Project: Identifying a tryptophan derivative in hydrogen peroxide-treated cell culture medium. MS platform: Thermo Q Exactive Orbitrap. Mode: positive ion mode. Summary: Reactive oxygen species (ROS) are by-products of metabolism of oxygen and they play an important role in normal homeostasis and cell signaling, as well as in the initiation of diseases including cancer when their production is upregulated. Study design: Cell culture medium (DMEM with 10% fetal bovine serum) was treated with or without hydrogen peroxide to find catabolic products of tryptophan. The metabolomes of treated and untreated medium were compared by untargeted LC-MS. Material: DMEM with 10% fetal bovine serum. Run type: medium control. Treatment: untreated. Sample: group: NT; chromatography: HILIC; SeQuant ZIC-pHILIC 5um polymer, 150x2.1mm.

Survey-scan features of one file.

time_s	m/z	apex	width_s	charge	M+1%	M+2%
455	259.987	3.9e4	14	-	-	-
455	260.089	3.6e4	6	-	-	-
455	150.112	3.5e4	15	-	-	-
455	270.166	3.4e4	9	-	-	-
456	561.143	1.4e5	16	1	20	-
456	373.147	3.9e4	12	-	-	-
456	270.164	3.5e4	12	-	-	-
456	122.071	3.5e4	25	-	-	-
456	159.027	3.4e4	17	-	-	-
457	137.074	1.1e5	18	-	-	-
457	332.095	8.1e4	21	-	-	-
458	400.181	4.3e5	15	1	7	28
458	309.037	6.0e4	23	-	-	-
458	110.035	5.9e4	14	-	-	-
458	74.087	4.3e4	5	-	-	-
458	272.084	4.3e4	15	-	-	-
458	175.071	3.7e4	21	-	-	-
460	106.087	2.8e5	15	-	-	-
460	265.063	2.7e5	20	-	-	-
460	293.069	2.2e5	23	-	-	-
460	213.094	6.0e4	23	-	-	-
460	407.198	4.9e4	9	-	-	-
460	376.046	4.2e4	11	-	-	-
460	148.993	3.7e4	11	-	-	-
461	139.089	3.4e5	9	-	-	-
461	190.083	3.3e5	25	1	8	-
461	133.071	2.9e5	10	-	-	-
461	210.078	2.0e5	22	-	-	-
461	112.051	1.9e5	17	-	-	-
461	92.094	1.4e5	10	-	-	-
461	138.013	1.3e5	17	-	-	-
461	87.079	1.3e5	14	-	-	-
461	137.017	1.1e5	15	-	-	-
461	194.084	1.0e5	29	-	-	-
461	333.092	8.6e4	23	-	-	-
461	534.253	6.8e4	35	-	-	-
461	408.196	6.2e4	14	-	-	-
461	125.071	6.1e4	20	-	-	-
461	117.068	5.5e4	9	-	-	-
461	321.177	4.8e4	19	-	-	-
